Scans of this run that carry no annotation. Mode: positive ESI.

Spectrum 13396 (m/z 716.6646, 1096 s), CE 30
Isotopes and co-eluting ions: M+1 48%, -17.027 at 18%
[68.9796: 40; 89.0599: 73; 100.0796: 51; 133.0858: 47; 302.7838: 57; 302.8014: 52; 317.1108: 45; 384.3245: 100; 386.3419: 82; 583.9572: 47; 623.5944: 52]

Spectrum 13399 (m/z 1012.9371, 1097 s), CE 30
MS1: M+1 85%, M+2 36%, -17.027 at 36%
[107.9440: 11; 114.0824: 9; 213.2058: 64; 284.1691: 10; 302.7933: 17; 332.2374: 10; 341.2327: 10; 355.2975: 15; 384.3255: 100; 386.3408: 25; 401.3517: 32; 440.8088: 12]

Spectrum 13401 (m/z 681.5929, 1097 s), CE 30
[100.1123: 25; 105.0701: 4; 302.7872: 6; 364.3564: 21; 381.3831: 100; 384.3252: 3; 645.6281: 21]

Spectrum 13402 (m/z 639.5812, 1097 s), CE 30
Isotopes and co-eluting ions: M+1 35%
[55.0700: 55; 68.9954: 53; 101.1125: 49; 138.0098: 56; 161.8457: 61; 302.7921: 100; 379.0508: 61]

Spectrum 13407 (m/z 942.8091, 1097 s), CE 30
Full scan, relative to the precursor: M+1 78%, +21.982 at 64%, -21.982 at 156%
[275.9777: 29; 302.7950: 100; 335.8565: 29; 495.3416: 33; 525.9339: 35; 653.3367: 30; 661.7187: 31; 701.4501: 45; 733.7188: 31]

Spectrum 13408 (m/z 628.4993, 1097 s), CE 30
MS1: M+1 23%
[62.9258: 27; 82.9334: 27; 89.0600: 100; 133.0857: 69; 150.1143: 28; 190.8091: 27; 197.7858: 27; 230.0022: 28; 278.2830: 31; 302.7869: 44; 472.5370: 29]

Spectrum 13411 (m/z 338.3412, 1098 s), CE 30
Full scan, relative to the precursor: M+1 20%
[62.0680: 14; 211.0143: 23; 211.0238: 100; 217.1321: 9; 225.1021: 10; 299.0606: 10; 302.7858: 28; 338.3395: 13]

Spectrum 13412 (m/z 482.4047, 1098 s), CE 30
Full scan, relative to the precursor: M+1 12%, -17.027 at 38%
[89.0600: 100; 90.1199: 26; 133.0859: 82; 265.0551: 32; 299.1138: 30; 302.8012: 65; 410.7560: 31; 441.0948: 35; 463.3277: 34]

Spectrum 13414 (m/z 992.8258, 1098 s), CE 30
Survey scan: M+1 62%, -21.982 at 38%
[71.1057: 34; 77.8858: 39; 91.1074: 47; 223.9211: 35; 226.9216: 38; 302.7621: 32; 302.7957: 100; 311.1219: 35; 956.8151: 48]

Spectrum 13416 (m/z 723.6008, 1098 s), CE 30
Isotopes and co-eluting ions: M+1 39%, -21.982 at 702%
[73.9671: 4; 86.1071: 4; 162.8461: 4; 175.8515: 4; 288.2026: 4; 302.7980: 18; 439.1998: 4; 444.4911: 4; 479.3660: 4; 486.5918: 4; 495.2638: 14; 551.3286: 6; 607.2025: 5; 630.0397: 4; 633.9737: 4; 703.1341: 6; 723.5991: 100]

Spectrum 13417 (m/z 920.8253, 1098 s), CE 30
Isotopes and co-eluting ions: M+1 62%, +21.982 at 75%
[180.1140: 31; 184.0734: 44; 302.7810: 58; 302.8022: 100; 414.8463: 33; 445.4788: 28; 703.8345: 53; 801.2678: 32]

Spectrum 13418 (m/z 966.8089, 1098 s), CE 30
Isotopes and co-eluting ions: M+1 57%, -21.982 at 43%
[82.9043: 21; 89.1198: 20; 117.1201: 21; 167.8150: 23; 183.0384: 23; 278.1859: 21; 286.2769: 21; 302.7860: 100; 384.3250: 40; 385.3291: 37; 591.1514: 22; 858.5494: 23]

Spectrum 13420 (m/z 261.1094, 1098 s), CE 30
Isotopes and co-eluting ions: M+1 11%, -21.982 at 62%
[50.9117: 19; 50.9367: 20; 74.0969: 40; 74.9768: 19; 99.0289: 20; 167.8816: 21; 227.1029: 21; 232.9236: 21; 261.1086: 100]

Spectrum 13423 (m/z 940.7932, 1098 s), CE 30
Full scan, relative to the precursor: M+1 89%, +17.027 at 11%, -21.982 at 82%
[141.1691: 23; 152.8399: 19; 217.8715: 17; 302.7812: 100; 302.8033: 74; 324.9699: 22; 556.1985: 22; 584.2220: 20; 630.0063: 20; 689.3899: 22; 714.6891: 20; 714.7787: 43]

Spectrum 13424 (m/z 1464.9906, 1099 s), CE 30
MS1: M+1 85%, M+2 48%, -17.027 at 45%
[186.8272: 62; 262.0280: 75; 292.0308: 58; 302.7858: 89; 357.3644: 66; 556.4954: 63; 573.4819: 100; 626.6670: 62; 945.0861: 72]

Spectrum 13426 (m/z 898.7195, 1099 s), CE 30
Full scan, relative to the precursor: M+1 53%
[77.0061: 4; 77.9582: 4; 85.1028: 5; 86.0968: 5; 97.9872: 4; 112.9151: 6; 113.9412: 5; 140.1170: 6; 184.0730: 100; 225.1680: 5; 302.7965: 15; 316.0718: 5; 323.0469: 4; 362.7056: 6; 395.1312: 5; 512.8983: 6; 633.2368: 5; 735.8914: 6]

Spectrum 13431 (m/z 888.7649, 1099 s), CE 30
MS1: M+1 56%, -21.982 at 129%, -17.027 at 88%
[70.0309: 89; 71.9743: 84; 95.9910: 86; 121.9346: 81; 153.0385: 92; 153.1381: 89; 202.0615: 88; 202.8214: 82; 205.1948: 100; 296.0775: 97; 364.3186: 80; 446.4253: 100; 526.5280: 90; 618.6902: 98; 808.2433: 94]

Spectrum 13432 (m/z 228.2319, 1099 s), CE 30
[86.1093: 4; 105.0336: 6; 110.0964: 4; 130.0701: 4; 134.0929: 5; 149.0594: 25; 175.1476: 5; 205.0390: 8; 228.2316: 100]

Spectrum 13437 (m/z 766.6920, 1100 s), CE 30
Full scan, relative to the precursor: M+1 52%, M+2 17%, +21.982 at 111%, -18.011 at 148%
[78.0381: 29; 302.7980: 100; 309.0169: 31; 486.3253: 35; 504.7153: 32; 701.8222: 70]

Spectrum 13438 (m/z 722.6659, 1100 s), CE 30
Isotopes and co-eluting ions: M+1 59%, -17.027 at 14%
[72.9118: 53; 82.0407: 53; 93.0370: 55; 93.1237: 55; 97.1013: 100; 136.8371: 55; 302.7682: 58; 302.7952: 95; 339.2888: 100; 423.3826: 90; 494.5746: 67; 568.8110: 55; 665.0844: 59]

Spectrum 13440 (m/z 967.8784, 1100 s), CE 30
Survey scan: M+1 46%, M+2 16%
[105.0699: 8; 121.0603: 7; 131.0853: 9; 150.0483: 6; 162.0770: 6; 235.9326: 8; 302.7816: 18; 302.8016: 17; 355.2973: 19; 384.3251: 100; 386.3417: 20; 401.3514: 21; 642.5799: 8; 703.2982: 15; 962.1020: 7]

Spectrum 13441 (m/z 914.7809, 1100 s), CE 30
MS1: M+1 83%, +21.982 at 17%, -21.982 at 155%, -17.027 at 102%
[83.1060: 27; 116.9077: 24; 118.9516: 25; 126.1547: 30; 231.2356: 28; 241.2176: 31; 258.2733: 32; 302.7866: 100; 396.7836: 30; 426.2135: 30; 477.4548: 31; 492.4352: 29; 682.8190: 28; 717.2246: 30]

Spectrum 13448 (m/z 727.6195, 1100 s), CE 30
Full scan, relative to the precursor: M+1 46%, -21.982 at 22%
[105.0698: 30; 136.0701: 11; 196.8959: 12; 291.0906: 14; 302.7923: 52; 347.2961: 12; 384.3255: 42; 386.3407: 100; 489.7740: 13; 727.6169: 26]

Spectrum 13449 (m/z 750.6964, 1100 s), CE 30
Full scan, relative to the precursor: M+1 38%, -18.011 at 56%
[98.9644: 20; 161.9879: 24; 252.1185: 24; 269.7659: 20; 277.1702: 20; 302.7809: 100; 302.8029: 79; 390.2159: 24; 513.9589: 23; 713.4764: 46]

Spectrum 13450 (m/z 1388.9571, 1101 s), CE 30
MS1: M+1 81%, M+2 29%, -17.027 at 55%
[119.1098: 40; 201.2475: 38; 212.8911: 38; 302.7778: 76; 302.8017: 100; 303.8517: 45; 547.1902: 42; 547.4700: 84; 1113.4617: 44]

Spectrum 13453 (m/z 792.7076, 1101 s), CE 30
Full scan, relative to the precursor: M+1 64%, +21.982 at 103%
[177.0547: 42; 180.0101: 43; 255.2518: 47; 270.2101: 43; 270.9660: 44; 272.1759: 45; 272.9232: 44; 302.7896: 100; 356.3476: 38; 417.8849: 43; 571.7662: 42; 716.5676: 42; 723.7975: 55]

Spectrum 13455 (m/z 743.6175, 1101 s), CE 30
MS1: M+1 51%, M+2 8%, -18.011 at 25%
[68.9305: 29; 79.9822: 28; 194.7827: 30; 266.7273: 31; 302.7975: 100; 379.8467: 29; 381.4553: 30; 418.3543: 29; 450.9701: 30; 543.4359: 31; 717.7057: 34; 743.6077: 36]

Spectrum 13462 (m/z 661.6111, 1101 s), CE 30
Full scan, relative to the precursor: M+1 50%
[57.0704: 78; 71.0860: 83; 81.0702: 64; 85.1016: 86; 92.9561: 40; 95.0858: 100; 97.1014: 61; 109.1012: 62; 119.0212: 38; 270.1470: 41; 302.7969: 75; 381.3856: 43; 437.0479: 49]

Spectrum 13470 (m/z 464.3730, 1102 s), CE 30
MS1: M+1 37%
[90.0396: 32; 91.8815: 31; 101.8864: 35; 141.0380: 30; 159.8015: 31; 171.1383: 35; 270.0278: 32; 302.7895: 100]

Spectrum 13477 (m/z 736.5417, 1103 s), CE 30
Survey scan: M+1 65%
[74.0969: 100; 135.1207: 16; 136.8748: 10; 257.2238: 16; 302.7887: 65; 459.1721: 13; 511.5855: 13; 585.0436: 14; 703.4118: 27]

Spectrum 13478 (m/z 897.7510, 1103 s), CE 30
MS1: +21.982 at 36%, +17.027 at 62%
[87.9011: 26; 117.0062: 29; 125.9633: 24; 141.8773: 28; 184.0724: 26; 274.0237: 29; 302.7992: 100; 412.2419: 31; 490.9885: 27; 560.2500: 31; 615.4943: 45; 646.6466: 30; 680.7623: 31; 703.3710: 50; 880.7842: 28; 897.7474: 91]

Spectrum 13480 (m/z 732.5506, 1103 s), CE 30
[66.0999: 18; 89.0599: 25; 123.1249: 20; 125.9277: 19; 184.0730: 100; 237.7662: 21; 302.7982: 44; 367.7100: 20; 384.3257: 88; 386.3353: 22; 387.3453: 29; 401.3518: 45; 543.0834: 19]

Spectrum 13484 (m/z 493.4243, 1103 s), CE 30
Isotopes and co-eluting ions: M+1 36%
[57.0705: 74; 67.0547: 43; 81.0702: 53; 85.1017: 44; 95.0859: 65; 109.1014: 43; 119.0534: 37; 166.1467: 36; 225.9998: 39; 244.7240: 52; 250.1992: 44; 270.7818: 37; 277.6945: 47; 302.7800: 81; 302.8006: 100]

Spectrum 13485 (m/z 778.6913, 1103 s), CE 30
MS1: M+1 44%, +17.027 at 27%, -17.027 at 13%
[74.0605: 36; 157.9729: 27; 302.7894: 100; 423.8953: 30; 561.2996: 27; 623.8297: 25; 686.5797: 26; 762.0129: 27]

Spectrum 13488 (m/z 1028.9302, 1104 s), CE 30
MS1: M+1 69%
[85.0765: 4; 121.9954: 4; 160.0046: 5; 160.9396: 5; 196.0108: 4; 234.2765: 5; 240.7575: 5; 302.7827: 7; 302.7993: 6; 355.3001: 7; 362.2068: 6; 384.3252: 100; 401.3518: 46; 460.2572: 5; 675.6611: 5; 701.3347: 5; 852.9322: 5]

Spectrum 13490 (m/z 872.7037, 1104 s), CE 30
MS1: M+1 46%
[84.9643: 3; 86.0967: 5; 94.8941: 3; 124.0619: 3; 184.0731: 100; 219.1512: 3; 302.7958: 15; 405.3033: 4; 411.0329: 3; 531.7981: 4; 703.0417: 5; 752.1843: 4; 781.0227: 4; 813.7060: 4]

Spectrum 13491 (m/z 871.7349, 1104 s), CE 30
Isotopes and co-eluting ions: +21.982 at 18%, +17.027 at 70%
[178.0757: 16; 184.0729: 34; 192.9229: 17; 197.9042: 15; 211.0500: 18; 266.9127: 17; 302.7939: 100; 311.7526: 20; 434.9165: 19; 464.0876: 18; 506.8515: 18; 589.4765: 43; 623.1450: 20; 703.9492: 27; 738.4442: 20; 801.2924: 19; 827.7059: 20; 871.7307: 61]

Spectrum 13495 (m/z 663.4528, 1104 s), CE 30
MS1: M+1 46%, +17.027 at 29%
[100.1122: 33; 112.0846: 7; 126.9415: 7; 142.8556: 7; 191.0721: 7; 234.1511: 8; 238.1448: 8; 295.9875: 8; 299.3340: 8; 302.7827: 11; 302.7994: 16; 364.3562: 17; 381.3835: 100; 439.1985: 11; 483.1301: 8; 495.2651: 53; 580.2327: 8; 645.6234: 11]

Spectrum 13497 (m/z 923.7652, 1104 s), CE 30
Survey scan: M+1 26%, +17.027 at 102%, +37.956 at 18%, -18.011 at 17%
[64.8892: 24; 82.8667: 23; 115.8840: 27; 167.9007: 27; 210.9465: 23; 267.7314: 23; 302.7823: 100; 302.8041: 49; 321.2393: 30; 455.8083: 30; 520.8829: 28; 603.9194: 30; 641.5082: 44; 706.0449: 49; 750.0209: 27; 894.8822: 33; 923.7663: 43]

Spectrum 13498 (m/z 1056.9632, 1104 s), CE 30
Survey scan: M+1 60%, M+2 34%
[74.0969: 100; 79.0006: 17; 155.9697: 18; 243.7713: 17; 302.7894: 77; 384.3242: 36; 386.0800: 20; 435.7699: 24; 568.1129: 19; 874.6288: 23]

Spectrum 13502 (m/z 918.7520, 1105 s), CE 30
[69.0706: 11; 124.9766: 12; 130.9185: 11; 148.8369: 13; 211.9668: 100; 215.1904: 13; 250.2078: 13; 276.7867: 13; 283.9582: 12; 302.7953: 24; 323.8936: 12; 472.2841: 13; 499.4128: 16; 626.7257: 14; 636.6636: 15; 651.1698: 14; 818.8354: 17]

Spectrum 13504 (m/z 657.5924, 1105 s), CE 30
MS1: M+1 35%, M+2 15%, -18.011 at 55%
[64.0159: 19; 72.0179: 19; 187.9737: 20; 191.8313: 18; 302.7790: 25; 302.7981: 44; 358.3101: 100; 376.4385: 25; 384.3257: 25; 384.9774: 22; 481.5011: 19; 525.3127: 28]

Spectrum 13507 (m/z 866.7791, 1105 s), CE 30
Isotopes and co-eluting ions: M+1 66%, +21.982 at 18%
[81.0703: 22; 108.8795: 19; 182.9475: 17; 184.0734: 22; 302.7923: 100; 345.2007: 20; 352.8799: 20; 435.0501: 18; 476.0121: 20; 506.9074: 21; 549.4865: 57; 577.5184: 44; 666.6501: 23; 703.0356: 34; 743.8896: 23]

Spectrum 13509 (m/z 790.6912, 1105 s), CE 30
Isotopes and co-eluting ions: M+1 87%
[62.0884: 53; 89.0600: 52; 133.0854: 34; 184.0724: 62; 227.8348: 30; 302.7900: 100; 375.0086: 38; 406.9692: 31; 423.7444: 34; 519.4414: 75]

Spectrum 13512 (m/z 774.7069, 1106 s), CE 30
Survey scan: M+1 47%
[74.0969: 100; 110.0943: 5; 159.8611: 6; 184.0727: 8; 251.7312: 7; 384.3253: 30; 401.3520: 7; 730.1644: 7]

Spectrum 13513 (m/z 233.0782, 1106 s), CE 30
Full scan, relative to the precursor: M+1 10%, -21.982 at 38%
[55.1201: 27; 56.4259: 23; 58.0969: 24; 59.2821: 21; 62.1191: 34; 69.5374: 25; 70.6807: 26; 76.2697: 26; 80.4935: 24; 88.1730: 24; 88.5063: 23; 89.6504: 28; 97.7732: 24; 114.3215: 24; 150.9586: 25; 163.5437: 23; 178.8447: 26; 233.0778: 100]

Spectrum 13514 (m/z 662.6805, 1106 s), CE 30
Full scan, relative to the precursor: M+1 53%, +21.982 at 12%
[83.0859: 12; 266.1047: 11; 296.3306: 100; 302.7821: 29; 302.8033: 29; 346.7489: 10; 462.9149: 12; 505.6671: 11]

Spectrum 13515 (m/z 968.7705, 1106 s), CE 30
[189.7905: 17; 302.7915: 100; 327.8003: 20; 384.3245: 85; 384.4756: 19; 385.3280: 55; 386.3401: 31; 387.3409: 20; 401.3514: 26; 519.5621: 19; 544.2969: 19; 585.1478: 18; 703.8501: 26; 735.8132: 20; 740.3977: 20; 747.0385: 20; 754.6841: 17; 913.2751: 18]

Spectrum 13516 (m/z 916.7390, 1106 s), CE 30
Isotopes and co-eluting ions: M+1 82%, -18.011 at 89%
[79.8916: 64; 80.9870: 60; 95.0857: 77; 107.0856: 98; 179.1677: 61; 250.2398: 58; 258.7232: 63; 278.9754: 69; 302.7836: 100; 302.8036: 74; 384.0197: 59; 467.5630: 59; 704.3014: 72; 797.2080: 62]

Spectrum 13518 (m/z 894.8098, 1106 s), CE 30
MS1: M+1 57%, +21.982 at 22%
[216.1445: 34; 244.1431: 32; 282.8005: 37; 286.3134: 33; 302.7795: 82; 302.8011: 100; 569.2837: 36; 702.4809: 52; 866.8467: 34]

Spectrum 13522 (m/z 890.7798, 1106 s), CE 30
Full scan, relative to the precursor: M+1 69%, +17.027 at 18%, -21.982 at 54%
[67.0548: 42; 95.0858: 70; 97.1014: 35; 111.0061: 29; 121.1012: 33; 128.8373: 29; 191.9293: 31; 251.7271: 29; 265.2524: 41; 271.2249: 38; 302.7838: 100; 321.6641: 32; 363.3644: 33; 410.4857: 34; 488.4049: 32; 591.4951: 44; 686.0383: 34; 746.8211: 32]

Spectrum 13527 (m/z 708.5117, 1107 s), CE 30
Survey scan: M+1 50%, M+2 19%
[53.0831: 11; 213.0561: 12; 213.8630: 12; 224.1715: 11; 230.7688: 12; 302.7932: 100; 326.0003: 12; 335.9261: 14; 449.5032: 13; 495.2635: 60; 551.3279: 34]

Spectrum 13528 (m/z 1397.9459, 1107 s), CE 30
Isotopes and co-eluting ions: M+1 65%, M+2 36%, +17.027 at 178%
[121.1014: 60; 123.1168: 47; 135.1166: 35; 237.2208: 52; 244.1389: 34; 302.7032: 27; 302.7811: 66; 302.8056: 55; 466.9334: 32; 547.4706: 55; 573.4855: 100; 599.5020: 37; 713.6976: 50; 882.6943: 34; 1185.0737: 35; 1188.4062: 34; 1272.2936: 38; 1352.4967: 34]

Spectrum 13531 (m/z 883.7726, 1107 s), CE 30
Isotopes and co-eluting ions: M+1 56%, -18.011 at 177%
[81.0704: 47; 109.1008: 41; 111.1167: 45; 224.0491: 41; 302.7812: 74; 302.8006: 100; 338.3531: 49; 528.0875: 46; 573.7012: 55]

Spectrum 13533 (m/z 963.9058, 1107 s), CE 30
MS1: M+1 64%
[100.1124: 33; 106.1449: 11; 112.0412: 11; 266.8965: 12; 285.8878: 12; 302.7785: 28; 302.7993: 85; 323.9469: 13; 364.3557: 26; 381.3831: 100; 384.7239: 16; 645.6273: 59; 716.3071: 22; 716.3666: 17; 845.0404: 17]

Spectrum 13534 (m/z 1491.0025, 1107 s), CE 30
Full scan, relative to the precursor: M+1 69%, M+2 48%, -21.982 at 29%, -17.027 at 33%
[111.0814: 28; 142.0762: 28; 299.2322: 32; 302.7747: 60; 302.8025: 100; 302.8316: 36; 333.1894: 28; 368.3405: 32; 423.1542: 32; 578.3776: 35; 592.8842: 32; 1139.1066: 39]

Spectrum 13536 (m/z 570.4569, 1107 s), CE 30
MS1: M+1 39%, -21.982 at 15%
[56.9348: 23; 62.0925: 38; 62.0942: 27; 71.9251: 24; 89.0599: 95; 127.9410: 25; 133.0856: 100; 155.8345: 28; 192.1484: 23; 281.0150: 25; 302.7979: 70; 359.0140: 26; 362.9491: 21; 367.4023: 26; 385.9406: 22; 396.3220: 23; 446.2056: 24; 521.7979: 25]

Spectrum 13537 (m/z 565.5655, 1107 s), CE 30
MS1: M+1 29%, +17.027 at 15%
[62.0814: 10; 63.0353: 9; 71.0729: 9; 83.0457: 10; 133.0228: 9; 210.7907: 100; 223.8941: 9; 244.2338: 8; 249.2732: 9; 281.2949: 12; 282.2787: 43; 302.7966: 24; 310.3099: 35; 512.4860: 9]

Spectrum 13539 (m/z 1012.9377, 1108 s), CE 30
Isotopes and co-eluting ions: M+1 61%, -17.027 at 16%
[99.8617: 13; 99.9448: 13; 152.8114: 13; 181.2047: 14; 185.9736: 13; 213.9695: 60; 384.3252: 100; 386.1939: 13; 386.3407: 35; 401.3499: 23; 460.5599: 13; 550.0724: 14; 623.3631: 14; 703.7441: 18; 746.2528: 14; 785.2451: 15; 932.3511: 19; 967.2797: 16]

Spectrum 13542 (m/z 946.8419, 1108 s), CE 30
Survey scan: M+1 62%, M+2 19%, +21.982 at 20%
[67.9305: 35; 73.9127: 34; 104.9653: 32; 128.8331: 41; 176.2106: 34; 184.0734: 54; 188.0093: 33; 246.9467: 35; 270.3398: 32; 275.8490: 31; 302.7851: 100; 302.8048: 66; 461.1321: 35; 480.2789: 38; 665.8198: 46; 826.6536: 45; 929.1670: 39]

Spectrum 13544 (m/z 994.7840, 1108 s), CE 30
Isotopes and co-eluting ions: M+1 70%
[69.0260: 50; 80.0377: 60; 94.0684: 50; 201.8882: 50; 302.7920: 100; 438.2810: 60; 438.8539: 55; 505.3204: 64; 507.4171: 57; 901.9252: 63; 911.7372: 56; 984.7868: 66]

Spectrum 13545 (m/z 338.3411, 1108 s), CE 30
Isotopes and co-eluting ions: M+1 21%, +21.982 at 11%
[52.0501: 15; 53.0306: 14; 73.9177: 15; 231.8294: 16; 238.9216: 16; 302.7944: 100; 324.6785: 18]

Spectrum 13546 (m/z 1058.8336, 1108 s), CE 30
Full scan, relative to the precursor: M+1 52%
[171.9191: 39; 184.2043: 32; 194.1541: 33; 264.7137: 38; 302.7688: 37; 302.7956: 100; 339.2882: 75; 379.6888: 39; 605.5502: 78; 756.9410: 45; 917.6723: 38; 1023.8513: 39]

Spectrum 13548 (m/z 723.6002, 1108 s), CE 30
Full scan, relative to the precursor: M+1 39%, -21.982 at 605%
[68.0905: 4; 123.8360: 4; 167.8651: 4; 207.8487: 5; 208.7677: 4; 302.7797: 7; 302.7996: 8; 476.8790: 5; 495.2639: 15; 551.3263: 10; 620.5568: 4; 723.5988: 100]

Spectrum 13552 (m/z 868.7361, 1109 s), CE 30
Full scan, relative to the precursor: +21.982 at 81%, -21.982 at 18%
[151.9597: 40; 202.0812: 36; 252.7186: 38; 302.7850: 100; 409.1429: 41; 491.8140: 38; 515.4818: 42; 537.7130: 44]

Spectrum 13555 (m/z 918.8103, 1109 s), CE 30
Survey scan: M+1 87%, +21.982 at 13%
[95.0859: 18; 108.8528: 11; 125.9733: 11; 174.9017: 12; 187.9969: 10; 257.3167: 11; 302.7910: 100; 483.3531: 14; 643.4244: 13; 714.8210: 36; 714.8867: 16; 782.7095: 12]

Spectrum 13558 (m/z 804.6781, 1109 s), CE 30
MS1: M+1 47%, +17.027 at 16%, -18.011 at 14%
[66.9355: 4; 73.9068: 4; 86.0970: 6; 140.0501: 5; 148.1480: 5; 174.0886: 4; 182.8424: 4; 184.0731: 100; 302.7804: 9; 302.8000: 8; 403.3190: 5; 456.2812: 5; 546.3140: 5; 684.6436: 6; 790.6426: 5]

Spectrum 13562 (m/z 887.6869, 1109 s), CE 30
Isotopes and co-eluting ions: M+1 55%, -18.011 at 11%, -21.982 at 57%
[83.0525: 28; 92.0793: 32; 139.9758: 30; 210.9993: 29; 226.9525: 30; 302.7996: 100; 304.8491: 28; 310.2745: 33; 383.9533: 31; 411.9275: 32; 446.1964: 36; 472.4229: 33; 537.4630: 34; 638.6430: 30; 703.5900: 43; 743.8041: 37; 864.4821: 34; 887.6837: 61]

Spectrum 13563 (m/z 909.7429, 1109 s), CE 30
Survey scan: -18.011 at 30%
[136.0870: 16; 167.0996: 17; 302.7911: 100; 361.3699: 19; 452.6982: 20; 511.8959: 19; 703.0803: 23; 703.1429: 26; 825.1684: 20]

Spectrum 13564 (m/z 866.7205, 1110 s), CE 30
[81.0702: 94; 83.0861: 61; 95.0860: 66; 97.1013: 60; 109.1012: 70; 135.1165: 58; 197.0805: 93; 302.7825: 100; 302.8011: 93; 310.7365: 66; 418.3279: 76; 568.5520: 68; 653.3356: 57; 690.0399: 70; 810.4525: 67]

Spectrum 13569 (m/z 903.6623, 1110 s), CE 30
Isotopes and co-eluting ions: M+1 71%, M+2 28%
[86.0393: 20; 86.9957: 22; 129.0300: 20; 141.1063: 20; 187.1939: 21; 244.0002: 22; 267.7597: 22; 287.9494: 24; 302.7937: 100; 382.0477: 22; 410.9736: 21; 503.9423: 23; 646.1440: 23; 702.3441: 26]

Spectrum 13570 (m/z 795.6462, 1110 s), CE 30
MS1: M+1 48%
[91.9801: 51; 199.9071: 59; 302.7819: 100; 302.8036: 64; 331.0038: 62; 418.2480: 60; 437.7751: 56; 488.3573: 60; 755.8961: 51]

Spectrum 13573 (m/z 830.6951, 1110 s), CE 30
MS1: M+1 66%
[99.0470: 4; 109.8472: 4; 125.1217: 4; 130.1591: 5; 140.0576: 4; 159.9786: 4; 184.0730: 100; 198.2317: 4; 212.2255: 4; 302.7832: 14; 302.8047: 9; 307.6687: 4; 309.9430: 4; 324.1636: 4; 561.5040: 4; 703.6530: 9]

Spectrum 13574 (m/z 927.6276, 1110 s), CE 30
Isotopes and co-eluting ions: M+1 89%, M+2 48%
[77.8821: 14; 87.9954: 15; 194.1647: 13; 281.2073: 13; 302.7904: 79; 318.2679: 16; 387.1393: 16; 399.9482: 14; 596.4343: 15; 698.8472: 17; 703.3033: 20; 726.5852: 17; 731.5569: 35; 824.0523: 16; 927.6245: 100]

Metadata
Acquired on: Thermo Q Exactive HF-X Orbitrap
Study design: Hep3B liver cells expressing wild type or I148M mutant PNPLA3 were grown with or without oleic acid to study effects on the cellular lipidome. The design crosses genotype with oleic acid supplementation, with three biological replicates and technical injections each.
Method: data-dependent MS2, positive mode
Run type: pooled QC
Sample: chromatography: Reversed phase; Thermo Accucore C30 (150 x 2.1mm,2.6um); material: Hep3B Cells
Data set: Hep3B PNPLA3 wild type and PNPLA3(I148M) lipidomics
